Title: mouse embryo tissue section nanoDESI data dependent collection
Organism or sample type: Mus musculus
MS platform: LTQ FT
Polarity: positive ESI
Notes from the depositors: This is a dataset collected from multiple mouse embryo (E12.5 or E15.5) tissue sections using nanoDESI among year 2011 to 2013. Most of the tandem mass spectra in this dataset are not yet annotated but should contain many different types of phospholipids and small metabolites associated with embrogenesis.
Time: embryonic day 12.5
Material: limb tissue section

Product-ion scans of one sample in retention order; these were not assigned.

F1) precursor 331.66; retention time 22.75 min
strong (>30%): 203.1037 219.0974 240.2327 241.1369 262.9828 271.1509 273.1965 284.9839 299.2501 313.2399 314.2294
medium (5-30%): 108.0119 151.0682 186.9286 201.0995 205.0958 217.1487 259.0231 286.2275 287.1542 294.9367 302.9955

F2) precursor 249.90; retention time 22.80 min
strong (>30%): 191.0478 202.9411 205.0998 220.9689 231.0345 232.0186
medium (5-30%): 97.0323 135.1281 136.0697 136.9502 164.9482 176.9152 181.0150 189.0547 193.0167 204.0691 206.1089 207.1764 217.2494 218.0912 222.0602 223.0460

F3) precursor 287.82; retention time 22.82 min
strong (>30%): 111.0170 142.9595 151.0278 175.1483 197.1449 219.0701 241.0251 255.0758 269.1698 270.1470
medium (5-30%): 122.9658 124.9523 183.0681 213.1288 215.1873 227.1114 229.1752 243.1658 249.0190 250.9134 257.1987 271.1768

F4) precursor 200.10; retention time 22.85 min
strong (>30%): 130.9792 167.0264 181.0741
medium (5-30%): 62.9952 108.1020 111.1261 133.0215 139.0856 140.0258 153.0873 154.0720 155.0022 157.1183 163.1777 168.1261 169.1233 171.0741 182.0492 183.0675
weak (<5%): 113.1077 159.0907 164.1715

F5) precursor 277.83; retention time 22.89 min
strong (>30%): 150.9561 164.9721 202.9558 219.2225 230.8935 233.1558 245.1486 259.1099 260.1450
medium (5-30%): 123.0971 137.0298 162.9823 189.1387 191.0983 205.1142 209.0108 217.1291 221.1386 234.1786 235.2462 249.1695 275.2146

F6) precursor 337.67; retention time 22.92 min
strong (>30%): 277.1713 279.1292 291.1577 293.0901 305.1517 319.1258 320.1738
medium (5-30%): 195.1483 203.1899 207.1428 221.1469 223.1782 247.0807 249.2206 275.1810 278.1521 292.1686 294.1913 301.0941 303.3490 306.2799 309.2305

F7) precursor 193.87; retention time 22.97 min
strong (>30%): 135.0051 175.0915
medium (5-30%): 104.9849 133.1140 147.1015 148.9747 150.9794 161.0650 162.1454 165.0743 176.1411 176.9124 184.1227
weak (<5%): 122.9975 124.9709 132.1226 136.1618 148.0490 150.0605 152.1226 163.2138 166.1379

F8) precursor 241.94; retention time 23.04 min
strong (>30%): 180.9874 197.1053 209.0418 223.0771
medium (5-30%): 139.0658 150.8955 152.9777 155.0770 164.9394 168.9930 171.1213 173.1667 174.9763 194.9671 198.2077 199.1745 205.0864 210.1375 211.0744 212.8562 224.0310 225.0558

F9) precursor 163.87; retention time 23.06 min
strong (>30%): 120.9221
medium (5-30%): 89.0466 105.0278 107.0264 120.0460 135.0710 145.0024
weak (<5%): 146.0730 147.1293

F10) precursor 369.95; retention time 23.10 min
strong (>30%): 235.0026 257.1699 279.3004 301.1098 309.1826 322.9746 324.3269 329.2858 337.2944 351.1295
medium (5-30%): 158.0207 187.1135 250.1394 255.1113 256.1382 281.0522 285.1653 311.1808 325.2338 327.1635 340.9753 353.0870

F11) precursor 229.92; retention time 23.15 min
strong (>30%): 125.0865
medium (5-30%): 83.0013 110.9433 127.0892 139.0665 183.1819 183.8185 185.0356 197.0222 198.1274 211.0620
weak (<5%): 108.1181 143.0456 151.0020 155.0338 192.9691

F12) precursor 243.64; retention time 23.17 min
strong (>30%): 145.1380 175.0874 224.9411
medium (5-30%): 127.0927 128.1498 146.0432 153.0380 159.0240 171.0612 181.1608 185.1084 197.0232 199.0733 207.0632 211.0682 212.1454 215.0198 226.1032
weak (<5%): 155.0677 183.1502 200.0546 207.9706

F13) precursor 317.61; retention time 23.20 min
strong (>30%): 167.0337 256.3102 270.9883 299.1219
medium (5-30%): 143.0566 187.0963 197.0092 203.1722 205.0995 227.0992 244.9794 249.1310 255.0768 257.2241 261.2706 272.0610 273.2426 274.1790 280.8951 285.2388 288.9709 300.2241

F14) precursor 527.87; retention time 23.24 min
strong (>30%): 357.1919 381.3047
medium (5-30%): 211.2393 302.9294 358.2116 365.2595 369.1556 382.3243 413.2459 415.3517 458.9825 467.3283 469.2289 481.0450 483.2279 491.1522 494.4303 495.3639 496.5020 509.1435 510.2038 511.2007

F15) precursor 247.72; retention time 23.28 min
strong (>30%): 134.9238 201.0205 202.9891 215.0617 229.0574 230.1840 231.0966
medium (5-30%): 112.9637 149.0601 159.1282 173.1096 175.1432 177.0945 179.0250 187.0164 188.0821 189.1299 202.0487 204.0273 204.9626 210.9680 216.0928

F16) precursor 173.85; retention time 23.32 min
strong (>30%): 84.9204 113.0704 143.0297 155.0078 156.1471
medium (5-30%): 62.9549 81.0403 82.9716 95.1097 111.9880 114.1056 116.1016 125.0427 126.9585 129.0561 131.0486 137.1573 141.0148 145.1724 147.0495 157.1739
weak (<5%): 139.0076

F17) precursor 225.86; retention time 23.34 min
strong (>30%): 159.0674 165.0703 181.1405 183.1241 193.0077 207.0967 208.1419
medium (5-30%): 83.0235 90.9935 124.9324 137.0559 141.1010 153.1106 166.1759 167.0107 179.0956 194.1274 195.0550 196.0685 197.1438 209.1639 216.0308

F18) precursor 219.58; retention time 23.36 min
strong (>30%): 173.0433 200.9649 203.1070
medium (5-30%): 82.9460 90.9910 133.0692 135.0887 141.0123 145.0396 147.0550 149.0411 151.0055 159.1704 160.9937 163.1894 174.0659 175.1602 176.0634 177.0788 188.0801 190.8942 202.0968

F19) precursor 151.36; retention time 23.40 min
strong (>30%): 82.9937 123.1382 132.9576
medium (5-30%): 89.0627 91.0326 110.0677 119.0620 120.0310 121.0520 124.0237 134.0231 141.9063
weak (<5%): 105.0178 136.0100

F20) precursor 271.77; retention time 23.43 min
strong (>30%): 135.0710 181.0281 203.0653 225.0167 227.0958 239.1005 253.0517
medium (5-30%): 111.0517 125.0313 151.1042 153.2011 157.1327 159.0488 185.0385 198.9898 211.1086 213.1024 229.0512 241.1224 242.2746 243.0649 254.1302

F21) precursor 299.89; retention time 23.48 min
strong (>30%): 211.1199 253.1343 255.0516 271.1323
medium (5-30%): 135.0688 179.0642 181.0309 211.9648 213.0478 225.1814 230.9997 239.1035 240.8080 254.0611 256.1534 263.1116 267.1207 268.2712 272.1285 281.1131 282.1966 283.1639

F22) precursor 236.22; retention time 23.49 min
strong (>30%): 162.9632 179.1910 191.0080 193.1187 203.1150 205.1875 217.1218 219.0661
medium (5-30%): 123.0525 133.0282 137.0926 151.1478 155.1826 159.1347 167.0828 175.1208 177.0898 188.9490 195.1010 207.1367 209.2418 218.0491

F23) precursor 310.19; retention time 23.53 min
strong (>30%): 263.0785 277.1658 291.1490
medium (5-30%): 111.0288 125.0103 164.9843 179.2279 181.0939 195.0804 221.0883 223.0397 239.2596 249.0999 251.1984 265.1082 266.2044 267.1176 273.2000 278.2505 282.0992 292.1473 293.1384

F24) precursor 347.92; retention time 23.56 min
strong (>30%): 136.1087 235.0537 273.1082 289.1727 291.1411 301.1838 303.2924 315.1765 316.2488 317.2686 319.1672 329.1650 330.1946 331.2311
medium (5-30%): 203.1347 217.1328 233.0037 261.1686 278.9894 285.2845 287.2712 302.2949

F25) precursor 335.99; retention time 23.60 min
strong (>30%): 277.1992 303.3001 317.1450 318.2066 319.2777
medium (5-30%): 207.1263 223.1937 247.1525 267.2824 273.1874 275.1163 279.1874 287.3493 289.1706 290.0879 291.0767 292.1075 293.2404 299.0827 300.1107 304.2918 305.2657

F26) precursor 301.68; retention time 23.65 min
strong (>30%): 187.0644 240.2219 245.1945 255.0159 257.0298 269.2063 283.0861
medium (5-30%): 111.0213 171.0329 174.9526 181.1043 211.0084 213.0654 232.9181 241.0713 242.2867 243.1833 256.0793 258.1455 264.9427 272.9554 284.2181

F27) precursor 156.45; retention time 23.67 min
strong (>30%): 110.0038 125.0153 138.9962
medium (5-30%): 124.0902 129.1276 138.0918 146.9859
weak (<5%): 97.1022

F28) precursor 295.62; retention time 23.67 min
strong (>30%): 153.0873 180.9978 237.1126 249.1902 251.0976 263.1528 277.1286 278.1538
medium (5-30%): 122.9849 164.8700 193.2238 198.8618 207.1629 219.1989 221.1385 226.9742 228.0718 235.1599 250.2801 252.1879 264.1619 267.0850

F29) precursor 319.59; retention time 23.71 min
strong (>30%): 256.2854 287.2080 301.2158
medium (5-30%): 207.0747 254.2038 257.2667 261.2184 273.1618 275.1338 281.3260 309.8187 310.6669
weak (<5%): 205.0886 251.1218 302.2011

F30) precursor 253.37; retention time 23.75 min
strong (>30%): 179.2233 193.1487 195.1326 207.0276 208.0826 209.1350 221.1257 225.0839 234.9941 236.1152
medium (5-30%): 123.1241 125.1251 141.1121 152.0965 165.0613 167.0679 181.0820 185.0879 194.0914 211.1988 217.2278 222.2093

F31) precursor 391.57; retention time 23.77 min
strong (>30%): 148.9992
medium (5-30%): 167.0779 260.7642 277.2873 279.0862 374.0958
weak (<5%): 359.1707 373.1951

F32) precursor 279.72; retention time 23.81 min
strong (>30%): 204.9295
medium (5-30%): 149.0732 221.0880 233.2316 235.1459 261.1392
weak (<5%): 125.0199 165.0190 167.0643 207.2301 219.0969 223.2258 237.1100 262.1494 275.3122 277.3046

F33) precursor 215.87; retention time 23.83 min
strong (>30%): 84.0485 127.1057 129.1681 136.0646 141.0698 183.1537 197.0658 198.1461
medium (5-30%): 153.1140 155.0090 157.0387 159.0564 167.2103 168.2160 169.1379 171.1610 172.1039 173.1035 184.9698 187.1510 188.1927 199.2101

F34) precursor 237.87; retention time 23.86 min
strong (>30%): 136.0049 219.0724 221.0855
medium (5-30%): 123.0607 124.9756 133.0696 149.1323 155.0998 161.0540 167.0425 177.0344 179.1622 190.9444 191.9826 192.9698 194.1874 195.0393 205.1576 206.1678 207.1167 208.9322 220.0974

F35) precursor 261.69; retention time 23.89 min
strong (>30%): 203.1842 229.0206 243.1343 244.0910
medium (5-30%): 135.0930 143.0491 149.0342 173.1757 193.0940 201.1944 204.1718 205.0426 215.0515 217.1840 218.0963 219.1956 225.2139 230.1379 231.0367 233.1090 245.1557 247.0609

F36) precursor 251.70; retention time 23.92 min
strong (>30%): 207.1403
medium (5-30%): 136.9324 191.1269 193.0367 205.1713 219.1474 233.1205
weak (<5%): 141.0864 179.1085 222.8898

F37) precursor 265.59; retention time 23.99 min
strong (>30%): 167.0761 207.1629 221.0906 233.1830 247.1210 248.1057
medium (5-30%): 134.9670 150.0833 177.0834 179.0463 181.1922 190.1331 191.1427 193.1856 204.9781 209.1566 219.0572 223.1904 229.1222 235.2320 261.2578 263.2161

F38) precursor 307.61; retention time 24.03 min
strong (>30%): 125.0519 130.0028 239.1546 249.0907 261.0580 289.1373
medium (5-30%): 131.0980 135.0737 149.0481 164.9756 179.1475 191.0656 195.1094 209.1211 231.1572 233.0879 235.1368 247.1821 263.2302 270.8796 276.2334 290.1720

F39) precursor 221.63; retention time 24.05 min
strong (>30%): 163.0650 177.1253 178.1146 203.1921 204.1365
medium (5-30%): 91.0394 94.9996 101.0531 136.0300 145.0589 149.0615 153.1778 161.1505 164.1519 164.9418 175.1301 176.1131 179.2019 189.0431 190.0220 193.1723 207.8392

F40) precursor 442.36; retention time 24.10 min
strong (>30%): 315.1845 399.2412
medium (5-30%): 171.0190 298.9618 311.2315 316.3070 381.4286 395.0247 396.0899 397.0583 400.3122 409.3298 413.1327 423.3099 424.4456 425.3123
weak (<5%): 323.0439 351.2833 383.4586 385.2210 414.1564 427.3593

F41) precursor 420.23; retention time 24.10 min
strong (>30%): 149.0712 274.7876 277.2279 293.1132 321.1712 387.3347 401.2041
medium (5-30%): 127.1528 147.0294 203.0456 278.2784 294.1734 295.0703 305.2942 306.3098 333.1827 351.1030 361.2607 373.0982 389.2914 402.2486 403.3800

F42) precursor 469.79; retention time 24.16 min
strong (>30%): 329.2186 423.2898 437.3646 451.3238 452.2485
medium (5-30%): 170.9048 205.1326 281.3279 313.2801 327.2062 330.2754 340.1659 346.0601 369.2657 380.0705 395.4034 400.9098 409.3921 411.2431 424.1553 434.0630 441.3544

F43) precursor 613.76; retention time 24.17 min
strong (>30%): 355.1490 484.2176 595.1807
medium (5-30%): 359.3348 466.2349 545.1807 568.7678 581.4948 597.0526
weak (<5%): 337.3484 485.1855 533.5548 552.7498 555.0250 557.3226 567.2584 570.5432 580.5207 596.3622

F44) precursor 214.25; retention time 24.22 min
strong (>30%): 153.0990 169.1121 181.0799 195.0784
medium (5-30%): 125.0258 127.0981 129.1307 139.1603 154.0724 155.0630 167.1435 168.1148 171.1064 182.1058 183.2048 196.1327 197.0710
weak (<5%): 128.0614 137.1234 163.0587 165.9570 170.1124

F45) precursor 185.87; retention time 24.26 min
strong (>30%): 152.9993 157.0370 167.0416 168.0777 169.0123
medium (5-30%): 88.0758 99.0740 110.9719 125.0748 127.0882 139.0913 140.9767 142.1016 143.0844 149.1638 151.0437 154.1570 170.0916
weak (<5%): 67.0741 87.1040 125.9525 144.0158

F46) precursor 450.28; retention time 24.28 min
strong (>30%): 307.2938 337.2037 403.1286 405.1454 417.2514 431.3257 432.3336
medium (5-30%): 199.2294 215.1272 335.1819 338.1811 359.0468 377.1068 381.0854 389.2527 390.4377 391.2997 393.3682 404.0446 418.2903 419.3792 433.3689

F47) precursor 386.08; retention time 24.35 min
strong (>30%): 203.1697 287.2605 295.2092 317.1777 338.9338 341.0671 355.4217 367.1587 368.3093
medium (5-30%): 171.0972 273.0665 301.2399 312.9583 325.1151 329.1727 340.0106 343.1727 347.1380 353.3810 356.6508 357.3513 369.2791

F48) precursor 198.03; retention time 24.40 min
strong (>30%): 125.0969 131.0741 165.1625 179.0602 179.9665
medium (5-30%): 83.0749 111.0741 113.1134 121.9880 123.0448 129.9693 137.0089 139.1065 151.1473 153.1454 154.1741 154.9959 166.0169 167.1193 169.1139 170.9915 181.0509

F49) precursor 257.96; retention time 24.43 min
strong (>30%): 125.0184 153.1434 197.0284 211.1741 225.0083 239.1264 240.1947
medium (5-30%): 104.0417 137.0851 139.1454 155.0301 186.1833 187.1365 199.0952 201.1008 212.0680 213.0061 214.0478 226.1129 227.1382 229.0559 241.1435

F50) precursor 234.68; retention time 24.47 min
strong (>30%): 163.0659 173.1689 203.1345 216.1797 217.0840
medium (5-30%): 104.9302 159.0070 166.8951 174.1171 175.1615 188.0426 188.9859 190.0488 191.0941 202.1845 207.1030 218.1457
weak (<5%): 91.0682 107.9891 117.1182 164.9456 166.0264

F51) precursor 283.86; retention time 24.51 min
strong (>30%): 165.0237 197.1170 237.0203 239.1630 251.2074 265.1399
medium (5-30%): 141.1348 153.1126 169.0937 179.0945 207.0862 211.1605 223.2301 225.2479 227.0217 238.0562 241.1964 246.9629 252.1876 255.1531 266.1719 267.0854

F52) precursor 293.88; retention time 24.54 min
strong (>30%): 235.2005 261.1610 275.2825
medium (5-30%): 163.1118 180.9957 195.0677 205.1715 219.1634 221.0865 223.1032 233.1882 237.1924 245.1832 247.0941 249.2304 250.3006 251.2545 263.0004 265.1855 276.1954 277.1829 291.3289

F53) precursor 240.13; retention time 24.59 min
strong (>30%): 153.0345 194.9594
medium (5-30%): 134.9861 151.1362 167.1786 193.0461 196.0076 202.9780 207.1026 221.0637 222.0670
weak (<5%): 83.0358 163.1204 179.1405 181.1152 208.1243 211.1646

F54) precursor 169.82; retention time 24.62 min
strong (>30%): 95.0919 125.0297 136.9837 138.0384 151.0458 152.0968
medium (5-30%): 65.9423 81.0095 95.9436 109.0522 110.0848 111.1297 112.1197 123.0939 124.0963 128.1213 132.9947 134.8743 141.0146 142.1225 153.1724 155.0536

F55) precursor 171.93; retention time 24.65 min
strong (>30%): 110.0654 111.1183 139.0764 153.0013 153.9971
medium (5-30%): 84.9833 112.1519 125.1325 126.9101 129.0404 143.0046 155.1996 155.9824
weak (<5%): 67.0007 118.9949 124.1064 130.0600 135.1435 138.0700 140.1649 144.0484 145.1111

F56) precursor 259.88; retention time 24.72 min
strong (>30%): 186.9793 191.1248 201.1120 213.1960 227.2072 241.0395 242.0939 243.0462
medium (5-30%): 154.9500 158.0325 164.9696 175.1534 188.0975 199.1512 203.0233 215.1063 223.0241 225.2039 228.2463 229.1024 231.0368 233.1771

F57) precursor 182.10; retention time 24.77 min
strong (>30%): 123.0397
medium (5-30%): 124.0674 135.0515 136.0436 137.1780 149.0672 163.1498 165.0322
weak (<5%): 139.0157 150.0519

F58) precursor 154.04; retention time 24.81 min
strong (>30%): 95.0097 135.0081 135.9812
medium (5-30%): 69.0681 81.1138 82.0099 83.1026 92.9094 96.9583 107.1348 111.0787 121.0092 122.0813 123.1206 125.0903 127.1647 136.9569 138.1228
weak (<5%): 57.0299 140.0886

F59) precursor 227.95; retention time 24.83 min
strong (>30%): 182.9205
medium (5-30%): 141.0898 158.9027 180.9712 184.0536 195.0994 209.1382
weak (<5%): 125.0745

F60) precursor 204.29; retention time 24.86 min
strong (>30%): 129.1301
medium (5-30%): 90.9901 112.0215 130.1175 157.0289 159.0915 174.9699
weak (<5%): 119.0541 157.9868 160.1887 186.0809 187.0323 188.1792

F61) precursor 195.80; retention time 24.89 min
strong (>30%): 134.9641 149.0017 162.9993 177.0694 178.0058
medium (5-30%): 69.0334 81.0082 97.0305 120.8938 123.0466 133.0680 133.9424 135.9883 137.1737 139.1134 151.1142 152.1920 153.0602 164.1022 165.1670 179.1302
weak (<5%): 185.8412

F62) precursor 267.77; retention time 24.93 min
strong (>30%): 181.1211 222.9958
medium (5-30%): 141.0542 163.1498 179.1860 195.1830 209.1074 224.1635 235.0987 249.1169 250.0535
weak (<5%): 153.0607 182.1315 193.2438 211.1794 221.1818 236.1785

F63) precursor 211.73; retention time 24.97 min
strong (>30%): 123.0160 125.0775 164.9401 167.0952 179.0816 193.0506 194.0307
medium (5-30%): 81.0613 111.0909 114.1555 135.0302 137.0923 139.0795 148.9820 150.9826 153.1585 166.1837 168.1470 169.0583 175.1414 181.1228 183.0264
